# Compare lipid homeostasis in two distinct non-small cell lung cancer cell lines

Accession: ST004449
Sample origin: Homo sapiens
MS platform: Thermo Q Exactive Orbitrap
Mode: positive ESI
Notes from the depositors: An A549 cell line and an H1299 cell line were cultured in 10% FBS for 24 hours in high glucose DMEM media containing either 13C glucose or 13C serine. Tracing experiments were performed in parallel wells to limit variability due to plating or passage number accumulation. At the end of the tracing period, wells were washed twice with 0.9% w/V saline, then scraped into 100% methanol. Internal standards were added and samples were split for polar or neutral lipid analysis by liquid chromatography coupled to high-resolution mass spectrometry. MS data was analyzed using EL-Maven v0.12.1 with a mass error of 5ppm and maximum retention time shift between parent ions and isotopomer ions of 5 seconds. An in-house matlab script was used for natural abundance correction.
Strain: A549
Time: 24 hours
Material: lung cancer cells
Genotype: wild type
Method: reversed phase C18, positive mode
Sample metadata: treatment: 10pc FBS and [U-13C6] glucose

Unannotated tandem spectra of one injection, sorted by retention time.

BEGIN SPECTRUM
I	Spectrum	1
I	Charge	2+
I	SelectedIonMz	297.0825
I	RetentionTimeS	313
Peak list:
73.0467 (2)
91.0572 (3)
225.0427 (2)
265.0181 (2)
266.9984 (4)
281.0503 (10)
283.0299 (20)
299.0610 (100)
END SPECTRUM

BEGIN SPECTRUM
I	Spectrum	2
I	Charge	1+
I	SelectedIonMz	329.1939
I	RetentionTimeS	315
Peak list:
59.0803 (2)
90.8963 (2)
98.9840 (100)
116.9940 (3)
121.1607 (2)
128.9528 (3)
137.0575 (2)
174.9922 (6)
176.9891 (4)
183.0643 (3)
197.0791 (3)
251.9413 (2)
315.3910 (2)
END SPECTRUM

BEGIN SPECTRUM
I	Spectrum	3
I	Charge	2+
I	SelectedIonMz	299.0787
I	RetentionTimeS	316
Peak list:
73.0467 (2)
83.0852 (1)
91.0574 (2)
138.8257 (1)
202.9391 (1)
209.5888 (1)
227.0396 (2)
253.1980 (1)
267.0157 (1)
268.9965 (3)
283.0481 (10)
285.0275 (20)
301.0588 (100)
END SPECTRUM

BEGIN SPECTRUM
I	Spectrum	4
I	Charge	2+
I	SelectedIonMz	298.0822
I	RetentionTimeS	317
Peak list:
73.0467 (2)
91.0572 (2)
225.0419 (1)
226.0429 (2)
266.0188 (1)
267.9992 (4)
282.0505 (8)
283.0300 (1)
284.0305 (18)
300.0618 (100)
END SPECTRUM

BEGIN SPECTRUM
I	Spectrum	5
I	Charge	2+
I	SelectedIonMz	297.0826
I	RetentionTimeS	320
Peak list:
73.0467 (2)
91.0572 (3)
225.0424 (3)
265.0191 (2)
266.9989 (4)
281.0504 (9)
283.0300 (19)
299.0612 (100)
END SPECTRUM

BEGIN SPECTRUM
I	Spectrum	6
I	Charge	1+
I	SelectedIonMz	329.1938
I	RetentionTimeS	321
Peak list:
53.9978 (3)
98.9840 (100)
107.9159 (3)
123.0414 (6)
156.9731 (3)
174.9940 (5)
197.0783 (6)
252.7262 (3)
255.1189 (3)
END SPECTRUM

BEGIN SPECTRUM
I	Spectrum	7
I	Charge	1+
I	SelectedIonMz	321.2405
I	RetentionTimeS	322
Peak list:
59.0856 (9)
80.9481 (14)
88.1057 (12)
103.0589 (10)
104.9926 (11)
109.1013 (14)
109.8630 (10)
123.1172 (13)
149.1327 (18)
185.9658 (10)
248.7274 (8)
253.8821 (10)
303.2334 (13)
321.2383 (100)
END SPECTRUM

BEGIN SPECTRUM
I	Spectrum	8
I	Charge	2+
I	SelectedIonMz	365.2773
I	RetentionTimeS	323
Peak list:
62.9819 (1)
126.0524 (4)
164.9196 (1)
185.0419 (42)
203.0523 (100)
240.2311 (3)
262.2143 (3)
307.2719 (7)
365.2759 (7)
END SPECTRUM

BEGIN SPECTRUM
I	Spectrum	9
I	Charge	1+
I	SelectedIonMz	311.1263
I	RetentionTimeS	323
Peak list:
58.9024 (4)
91.9968 (6)
109.1011 (5)
142.9386 (100)
274.1180 (5)
311.1248 (56)
END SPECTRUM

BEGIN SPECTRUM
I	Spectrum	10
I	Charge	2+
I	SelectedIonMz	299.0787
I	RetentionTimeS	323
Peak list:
69.0696 (1)
73.0468 (2)
74.0464 (1)
76.1172 (1)
91.0573 (3)
146.7351 (1)
152.9786 (1)
197.6797 (1)
227.0398 (2)
253.1937 (1)
267.0173 (1)
268.9964 (3)
283.0490 (11)
284.1146 (1)
285.0273 (20)
301.0587 (100)
END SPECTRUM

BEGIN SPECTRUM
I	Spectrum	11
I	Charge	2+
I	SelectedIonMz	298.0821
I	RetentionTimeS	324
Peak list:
73.0466 (1)
91.0572 (3)
95.0854 (1)
109.1012 (1)
225.0422 (1)
226.0424 (1)
266.0204 (1)
267.9987 (3)
282.0517 (10)
283.0312 (2)
284.0301 (20)
300.0619 (100)
END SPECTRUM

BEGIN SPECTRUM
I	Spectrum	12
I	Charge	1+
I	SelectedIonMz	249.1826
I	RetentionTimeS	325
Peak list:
53.1318 (3)
59.1095 (3)
59.2465 (3)
60.0658 (3)
72.6957 (3)
100.5552 (3)
113.2149 (4)
130.5124 (3)
168.4283 (4)
237.3825 (4)
249.1819 (100)
END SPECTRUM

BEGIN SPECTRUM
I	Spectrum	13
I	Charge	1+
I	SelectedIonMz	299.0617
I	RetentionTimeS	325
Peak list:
73.0469 (8)
83.0847 (5)
91.0571 (15)
93.0666 (5)
188.0465 (5)
217.1175 (7)
245.2696 (7)
267.0179 (9)
268.9951 (26)
283.0480 (49)
284.0308 (6)
285.0274 (100)
299.0619 (26)
END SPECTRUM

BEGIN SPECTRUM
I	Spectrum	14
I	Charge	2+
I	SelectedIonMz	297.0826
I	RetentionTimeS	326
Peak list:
73.0467 (2)
91.0573 (3)
225.0425 (2)
265.0186 (2)
266.9986 (3)
281.0504 (9)
283.0299 (19)
299.0612 (100)
END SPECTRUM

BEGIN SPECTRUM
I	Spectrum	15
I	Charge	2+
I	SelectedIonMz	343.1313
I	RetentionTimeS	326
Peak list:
183.1741 (2)
240.2318 (100)
343.1312 (6)
END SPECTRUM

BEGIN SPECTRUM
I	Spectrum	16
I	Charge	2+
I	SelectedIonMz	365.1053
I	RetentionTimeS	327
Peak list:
126.0524 (11)
185.0419 (43)
203.0523 (100)
240.2315 (8)
262.2139 (12)
307.2714 (16)
365.1045 (99)
END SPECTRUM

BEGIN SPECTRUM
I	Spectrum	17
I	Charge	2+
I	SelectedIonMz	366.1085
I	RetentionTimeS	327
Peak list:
50.1945 (3)
53.8069 (3)
54.4800 (3)
55.1051 (2)
55.6121 (2)
63.5962 (3)
102.2037 (3)
103.6064 (3)
126.0525 (14)
126.2388 (4)
134.4499 (3)
185.0412 (17)
186.0453 (23)
186.9025 (3)
203.0525 (52)
204.0557 (50)
240.2319 (5)
241.2348 (10)
262.2122 (8)
263.2177 (11)
307.2716 (7)
308.2741 (19)
366.1081 (100)
END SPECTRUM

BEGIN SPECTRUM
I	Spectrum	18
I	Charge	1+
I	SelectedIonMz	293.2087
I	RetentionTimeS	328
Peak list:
108.9893 (5)
127.9897 (6)
128.9527 (5)
175.2278 (6)
186.8453 (6)
293.2083 (100)
END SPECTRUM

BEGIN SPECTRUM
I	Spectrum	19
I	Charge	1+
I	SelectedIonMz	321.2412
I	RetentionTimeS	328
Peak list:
65.9710 (7)
69.0697 (11)
81.0698 (14)
95.0853 (14)
97.1226 (8)
98.9840 (29)
107.0853 (31)
109.1013 (41)
121.1013 (15)
123.1168 (34)
125.0590 (13)
147.1159 (17)
149.1322 (100)
159.1162 (16)
173.1315 (11)
200.2073 (8)
200.9924 (9)
257.2256 (20)
267.2113 (12)
275.2351 (11)
285.2215 (26)
303.2312 (50)
321.2388 (63)
END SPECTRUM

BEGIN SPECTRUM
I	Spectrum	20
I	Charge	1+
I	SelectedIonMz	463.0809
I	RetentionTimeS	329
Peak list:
78.9367 (5)
87.0434 (6)
106.1061 (6)
164.9205 (89)
343.1309 (100)
402.2607 (7)
END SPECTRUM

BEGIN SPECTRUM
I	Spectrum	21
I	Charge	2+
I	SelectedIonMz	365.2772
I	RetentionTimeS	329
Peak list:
89.0597 (1)
126.0524 (9)
185.0420 (40)
203.0524 (100)
240.2317 (4)
262.2138 (8)
307.2715 (11)
365.2765 (10)
END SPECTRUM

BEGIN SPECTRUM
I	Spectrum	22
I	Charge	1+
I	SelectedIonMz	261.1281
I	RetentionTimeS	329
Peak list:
57.0704 (32)
61.8968 (32)
153.0682 (39)
168.1832 (38)
178.9599 (45)
261.1282 (100)
END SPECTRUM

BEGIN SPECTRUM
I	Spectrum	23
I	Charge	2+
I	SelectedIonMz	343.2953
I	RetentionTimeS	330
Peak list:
95.0855 (1)
183.1741 (2)
240.2318 (100)
END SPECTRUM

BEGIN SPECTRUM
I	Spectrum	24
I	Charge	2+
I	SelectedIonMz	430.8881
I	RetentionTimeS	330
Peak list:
53.4197 (1)
63.4173 (1)
70.7556 (2)
72.1732 (2)
74.9995 (10)
75.4976 (2)
89.9609 (2)
98.9840 (100)
106.2807 (2)
118.3764 (2)
208.9527 (13)
210.9506 (4)
269.8016 (2)
END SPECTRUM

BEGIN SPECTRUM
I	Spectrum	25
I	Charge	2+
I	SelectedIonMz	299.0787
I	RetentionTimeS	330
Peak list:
73.0467 (2)
91.0573 (2)
91.4214 (1)
91.9974 (1)
127.3923 (1)
163.6192 (1)
227.0392 (2)
268.9961 (3)
283.0489 (9)
285.0276 (19)
301.0589 (100)
END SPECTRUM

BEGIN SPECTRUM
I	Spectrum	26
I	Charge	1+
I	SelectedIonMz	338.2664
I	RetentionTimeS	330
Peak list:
76.0555 (2)
91.0380 (2)
205.9094 (2)
271.9579 (2)
277.9635 (2)
295.8141 (2)
338.2659 (100)
END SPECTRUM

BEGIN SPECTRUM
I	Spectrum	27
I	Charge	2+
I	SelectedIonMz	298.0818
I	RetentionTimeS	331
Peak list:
57.0699 (2)
67.0541 (1)
69.0697 (2)
71.0855 (2)
73.0467 (2)
81.0699 (3)
83.0853 (3)
91.0572 (2)
95.0854 (3)
97.1012 (3)
109.1013 (1)
111.1166 (1)
123.1168 (1)
155.1425 (2)
226.0435 (1)
245.2263 (1)
266.0199 (1)
267.9992 (3)
282.0510 (10)
283.0312 (1)
284.0304 (17)
300.0615 (100)
END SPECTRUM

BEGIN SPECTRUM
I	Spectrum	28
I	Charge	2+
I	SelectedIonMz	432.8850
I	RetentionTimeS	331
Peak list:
74.9994 (7)
76.9966 (3)
89.1382 (2)
98.9841 (100)
102.1982 (2)
109.9577 (2)
113.9495 (2)
121.9448 (2)
134.5314 (2)
187.1931 (2)
208.9524 (6)
210.9494 (9)
233.3826 (2)
259.3248 (2)
314.3191 (2)
END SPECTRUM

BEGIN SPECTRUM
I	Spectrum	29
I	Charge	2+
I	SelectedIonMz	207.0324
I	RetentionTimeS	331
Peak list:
60.0557 (2)
91.0539 (11)
129.0697 (2)
207.0317 (2)
209.0104 (3)
225.0425 (100)
227.0219 (15)
END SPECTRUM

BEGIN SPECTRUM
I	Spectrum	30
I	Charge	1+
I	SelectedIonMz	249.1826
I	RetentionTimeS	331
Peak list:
62.9815 (2)
65.9832 (2)
91.9916 (2)
249.1821 (100)
END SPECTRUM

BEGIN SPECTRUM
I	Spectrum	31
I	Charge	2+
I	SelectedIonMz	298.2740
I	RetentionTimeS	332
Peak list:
57.0699 (2)
67.0542 (1)
69.0697 (3)
71.0854 (3)
73.0466 (2)
81.0695 (4)
83.0854 (4)
85.1011 (1)
91.0571 (2)
95.0852 (4)
97.1008 (3)
109.1009 (2)
111.1164 (1)
123.1169 (2)
133.1009 (2)
141.1271 (2)
155.1431 (1)
226.0429 (2)
245.2264 (2)
263.2368 (2)
266.0190 (2)
267.9987 (2)
281.2459 (1)
282.0503 (10)
283.0301 (2)
284.0304 (20)
300.0617 (100)
END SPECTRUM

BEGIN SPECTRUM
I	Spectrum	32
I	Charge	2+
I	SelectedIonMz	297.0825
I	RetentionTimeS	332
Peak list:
73.0467 (2)
91.0572 (3)
225.0424 (3)
265.0188 (1)
266.9986 (3)
281.0502 (11)
283.0299 (20)
299.0611 (100)
END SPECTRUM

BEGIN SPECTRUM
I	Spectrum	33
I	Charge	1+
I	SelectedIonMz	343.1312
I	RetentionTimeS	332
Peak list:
69.9060 (2)
71.0857 (2)
87.9472 (2)
95.0859 (3)
109.1014 (2)
125.0138 (2)
240.2318 (100)
343.1311 (66)
END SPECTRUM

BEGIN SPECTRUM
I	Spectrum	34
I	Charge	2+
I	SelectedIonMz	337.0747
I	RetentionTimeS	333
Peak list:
77.4989 (10)
77.6542 (10)
88.9986 (13)
96.0460 (9)
97.9221 (11)
121.1072 (12)
127.3473 (11)
168.6270 (11)
174.2137 (12)
256.3535 (13)
277.5678 (13)
300.0378 (12)
337.0737 (100)
END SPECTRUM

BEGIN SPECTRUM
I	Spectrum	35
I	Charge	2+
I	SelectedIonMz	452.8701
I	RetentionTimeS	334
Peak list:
63.6102 (64)
63.9356 (65)
91.9920 (87)
110.1346 (71)
126.8734 (71)
212.9796 (71)
365.1895 (81)
389.3481 (84)
390.0142 (84)
413.6288 (79)
433.9245 (100)
END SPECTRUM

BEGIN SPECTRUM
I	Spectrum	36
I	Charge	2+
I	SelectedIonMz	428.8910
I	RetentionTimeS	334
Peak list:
53.5926 (1)
58.5375 (1)
58.7790 (1)
61.2653 (1)
71.9740 (1)
74.9994 (9)
77.7210 (1)
89.5408 (2)
98.9840 (100)
134.5174 (2)
156.1164 (2)
203.4462 (2)
208.9530 (18)
318.9236 (2)
END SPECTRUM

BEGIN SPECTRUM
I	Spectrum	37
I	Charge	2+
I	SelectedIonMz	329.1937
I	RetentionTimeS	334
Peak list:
51.2696 (3)
98.9840 (100)
109.9693 (3)
118.2627 (4)
119.7638 (3)
137.0569 (4)
174.9920 (10)
181.0831 (5)
202.7273 (4)
255.1193 (4)
347.6301 (4)
END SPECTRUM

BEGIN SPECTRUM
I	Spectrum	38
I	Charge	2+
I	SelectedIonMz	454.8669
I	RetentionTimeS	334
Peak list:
53.8258 (74)
67.4943 (59)
69.9615 (65)
73.8731 (71)
74.6022 (75)
98.8082 (69)
128.1747 (85)
151.7834 (99)
159.9045 (100)
170.1684 (83)
174.6870 (90)
385.9797 (94)
END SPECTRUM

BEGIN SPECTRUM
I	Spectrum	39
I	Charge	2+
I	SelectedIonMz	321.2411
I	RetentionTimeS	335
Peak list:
56.6093 (3)
57.0701 (7)
65.0592 (3)
71.0855 (11)
74.9997 (5)
77.6680 (4)
80.9476 (5)
89.0595 (16)
98.9841 (100)
107.0857 (10)
109.1010 (15)
121.1011 (6)
123.1167 (14)
124.0381 (4)
145.1003 (4)
145.6488 (5)
147.1166 (8)
149.1322 (35)
200.2829 (4)
215.3796 (5)
252.6227 (4)
257.2270 (6)
272.9088 (4)
285.2197 (12)
303.2327 (18)
321.2394 (21)
END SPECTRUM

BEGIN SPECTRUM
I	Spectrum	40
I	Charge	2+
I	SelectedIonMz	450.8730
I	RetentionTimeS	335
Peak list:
52.7427 (55)
54.2353 (63)
54.8300 (59)
57.9281 (66)
78.4225 (69)
84.8843 (72)
92.0366 (73)
107.1072 (64)
174.1525 (76)
174.8326 (71)
342.8863 (100)
359.4898 (79)
417.0693 (85)
END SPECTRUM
